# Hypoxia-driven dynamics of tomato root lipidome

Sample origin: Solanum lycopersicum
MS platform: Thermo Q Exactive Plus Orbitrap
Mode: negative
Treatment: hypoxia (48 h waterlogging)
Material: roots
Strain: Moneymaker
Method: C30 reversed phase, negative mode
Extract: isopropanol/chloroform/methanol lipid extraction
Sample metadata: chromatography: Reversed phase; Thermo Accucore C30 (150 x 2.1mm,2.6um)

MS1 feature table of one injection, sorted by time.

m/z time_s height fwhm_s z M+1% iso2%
116.9197 8 1.3e6 2 - - -
113.9249 9 6.3e5 15 - - -
100.9321 10 2.2e6 9 - - -
116.9196 13 1.3e6 8 - - -
100.9321 18 2.1e6 2 - - -
116.9196 18 1.2e6 2 - - -
142.9278 19 6.1e5 15 - - -
132.9222 24 3.0e6 9 - - -
149.9358 29 6.2e5 5 - - -
173.9253 35 9.3e5 51 - - -
132.9222 38 2.6e6 11 - - -
100.9322 38 1.8e6 5 - - -
149.9357 39 6.1e5 19 - - -
116.9197 39 8.3e5 2 - - -
132.9222 49 3.1e6 11 - - -
100.9322 49 1.8e6 14 - - -
134.8934 50 3.2e6 4 - - -
163.8964 50 1.1e6 2 - - -
136.8904 50 9.7e5 4 - - -
179.8914 50 7.8e5 2 - - -
319.0284 51 1.5e6 5 1 13 -
112.9842 53 4.3e7 11 1 2 1
241.0119 53 1.4e7 8 1 8 33
251.0408 53 1.0e7 10 1 9 -
269.0435 53 9.6e6 10 1 10 32
279.0723 53 8.9e6 13 1 12 -
158.9745 53 8.1e6 26 - - -
219.0143 53 7.0e6 11 1 8 -
102.9554 53 4.0e6 8 - - -
180.9722 53 3.8e6 8 1 4 -
233.0664 53 3.2e6 13 1 12 -
208.9853 53 2.6e6 10 1 7 32
173.0083 53 2.3e6 13 1 8 -
281.0457 53 1.8e6 14 - - -
248.9604 53 1.7e6 8 - - -
104.9525 53 1.6e6 8 - - -
129.0181 53 1.5e6 11 1 7 -
268.0596 53 1.3e6 13 1 11 30
240.0279 53 1.3e6 8 - - -
312.1244 53 1.3e6 13 1 24 -
142.9975 53 1.2e6 13 - - -
213.0149 53 1.2e6 11 - - -
282.1137 53 1.1e6 13 1 21 -
205.0348 53 1.1e6 11 - - -
170.9433 53 9.9e5 8 1 8 40
238.9315 53 9.3e5 6 - - -
328.1191 53 9.1e5 11 1 22 -
129.0545 53 7.9e5 14 - - -
118.9294 53 7.9e5 10 - - -
264.9346 53 7.5e5 8 - - -
196.9464 53 7.4e5 11 - - -
348.1010 53 7.2e5 6 1 25 29
191.0190 53 7.1e5 8 - - -
358.0830 53 6.9e5 8 1 13 -
491.1408 53 6.6e5 10 1 25 -
355.1036 54 3.3e6 13 1 16 4
342.0879 54 2.5e6 13 1 13 5
332.0592 54 2.0e6 8 1 13 40
345.0748 54 1.7e6 8 1 20 34
226.9961 54 7.9e5 10 - - -
134.0460 54 7.3e5 13 - - -
128.9583 58 6.1e6 13 - - -
196.0245 58 1.4e6 11 - - -
163.0239 58 8.4e5 13 - - -
137.0232 59 6.2e6 8 1 7 -
173.0811 59 2.5e6 13 1 9 -
187.0969 59 2.2e6 10 1 10 -
278.0883 59 1.2e6 11 1 9 -
172.0243 59 6.3e5 11 - - -
121.0282 61 1.1e7 8 1 7 -
315.1275 61 6.1e6 10 1 16 5
219.1750 61 3.5e6 10 1 16 -
329.2336 61 3.3e6 6 1 18 -
185.0812 61 2.3e6 8 1 10 -
145.0859 61 2.3e6 8 - - -
235.1702 61 1.9e6 6 1 15 -
481.2293 61 1.6e6 8 1 24 -
307.1553 61 1.6e6 11 1 20 -
211.0971 61 1.5e6 6 - - -
171.1018 61 1.4e6 8 1 11 -
327.2179 61 1.3e6 8 - - -
242.1761 61 9.7e5 5 - - -
347.0598 61 9.6e5 10 1 14 -
131.0701 61 9.1e5 6 - - -
241.0869 61 7.9e5 6 1 23 12
144.0444 61 7.2e5 8 - - -
201.1126 61 7.0e5 8 - - -
215.1285 61 6.5e5 8 - - -
221.0815 62 3.1e6 8 1 11 -
173.1174 62 1.3e6 10 1 10 -
159.1017 62 1.1e6 8 - - -
253.1445 62 1.0e6 13 1 13 -
138.0185 62 9.5e5 8 - - -
325.2022 62 9.3e5 11 1 26 -
483.2453 64 1.0e6 8 1 22 -
407.1688 67 4.5e6 8 1 18 3
223.1336 67 1.4e6 8 1 13 -
293.1760 69 4.4e7 6 1 19 2
559.3310 69 4.5e6 5 1 36 8
267.1603 69 3.1e6 11 1 16 2
339.1813 69 2.9e6 6 1 22 -
587.3591 69 2.6e6 6 1 37 -
309.1709 69 1.4e6 8 1 14 -
236.1052 69 1.3e6 6 1 15 -
187.1332 69 1.1e6 11 1 10 -
221.1542 69 9.3e5 6 1 12 -
141.0909 69 7.6e5 10 1 9 -
220.1463 69 7.3e5 13 - - -
453.1589 69 6.0e5 6 1 29 -
265.1479 71 6.8e7 6 1 12 4
277.1843 71 4.2e6 6 1 15 6
311.2229 71 3.9e6 8 1 22 3
120.8999 71 3.5e6 6 - - -
239.1287 71 3.2e6 8 1 13 -
309.2073 71 2.2e6 11 1 18 -
197.8073 71 1.7e6 5 - - -
251.1652 71 1.0e6 11 1 20 -
297.1531 71 9.5e5 6 1 17 -
329.1609 71 7.6e5 8 1 21 -
179.1069 72 1.2e7 8 1 12 1
116.9058 72 1.0e7 8 1 1 98
134.8934 72 1.4e6 6 - - -
301.1658 72 1.3e6 6 1 18 -
225.1129 72 1.0e6 8 1 15 -
165.8363 72 6.1e5 8 - - -
440.1926 74 1.0e7 8 1 24 4
394.1870 74 4.7e6 8 1 19 4
430.1638 74 2.7e6 8 1 21 30
660.3427 74 1.1e6 20 1 34 11
174.9552 74 8.1e5 104 - - -
508.1798 75 8.1e6 8 1 24 5
554.1699 75 1.3e6 10 1 32 8
334.1657 75 7.7e5 8 1 21 -
100.9321 79 1.4e6 10 - - -
132.9222 88 3.0e6 10 - - -
116.9197 93 1.1e6 8 - - -
293.1794 97 1.3e7 7 1 16 5
116.9195 97 1.5e6 7 - - -
142.9278 97 6.5e5 22 - - -
115.9193 98 1.2e7 433 - - -
116.9271 98 7.1e6 68 - - -
132.9222 98 3.9e6 20 - - -
100.9321 98 2.7e6 19 - - -
142.9278 101 6.7e5 16 - - -
291.2003 103 8.8e5 23 - - -
100.9322 104 2.4e6 18 - - -
159.9746 104 8.0e5 27 1 10 -
116.9196 106 1.3e6 3 1 8 -
117.9273 107 8.0e5 58 - - -
113.9249 111 5.9e5 15 - - -
132.9222 112 3.6e6 15 - - -
116.9195 112 1.3e6 7 - - -
144.9222 112 1.3e7 216 - - -
116.9197 113 9.6e5 7 - - -
189.9203 117 2.5e6 203 - - -
145.9301 120 7.7e5 205 1 2 2
564.3308 123 1.0e6 29 - - -
100.9322 124 2.2e6 7 - - -
476.2783 127 1.6e6 24 1 28 -
100.9322 129 2.1e6 5 - - -
142.9278 131 6.5e5 23 - - -
116.9196 132 1.3e6 18 - - -
132.9222 134 3.4e6 9 - - -
193.9260 134 2.8e6 502 - - -
100.9322 134 2.2e6 11 - - -
192.9281 134 1.9e6 490 1 3 39
145.9225 134 1.5e6 216 1 11 10
149.9357 134 7.4e5 229 - - -
132.9222 137 3.1e6 4 - - -
116.9197 142 1.0e6 3 - - -
132.9222 143 3.2e6 7 - - -
100.9322 143 1.8e6 4 - - -
100.9322 148 1.9e6 6 - - -
116.9197 153 1.1e6 2 - - -
100.9322 160 2.1e6 11 - - -
173.9253 160 1.3e6 95 - - -
540.3308 162 1.9e6 27 - - -
116.9197 167 1.1e6 4 - - -
100.9321 168 2.2e6 8 - - -
132.9222 169 3.5e6 20 - - -
452.2783 169 2.2e6 22 1 24 4
116.9195 169 1.3e6 3 - - -
116.9198 170 1.0e6 2 - - -
573.3903 173 1.3e6 29 1 34 6
116.9271 180 5.8e6 412 - - -
132.9222 180 3.4e6 2 - - -
100.9321 180 2.0e6 14 - - -
117.9273 180 6.9e5 101 - - -
142.9278 180 5.9e5 15 - - -
132.9222 184 3.2e6 10 1 0 -
485.3378 184 2.7e6 24 1 26 5
321.2105 189 9.1e5 12 1 17 5
116.9197 191 1.0e6 2 - - -
132.9222 193 3.0e6 8 1 0 -
100.9321 193 2.0e6 14 - - -
116.9195 193 1.1e6 4 - - -
554.3463 193 7.2e5 14 1 31 6
219.1749 195 8.2e6 17 1 16 1
100.9322 200 1.7e6 5 - - -
466.2939 200 6.4e5 26 1 26 5
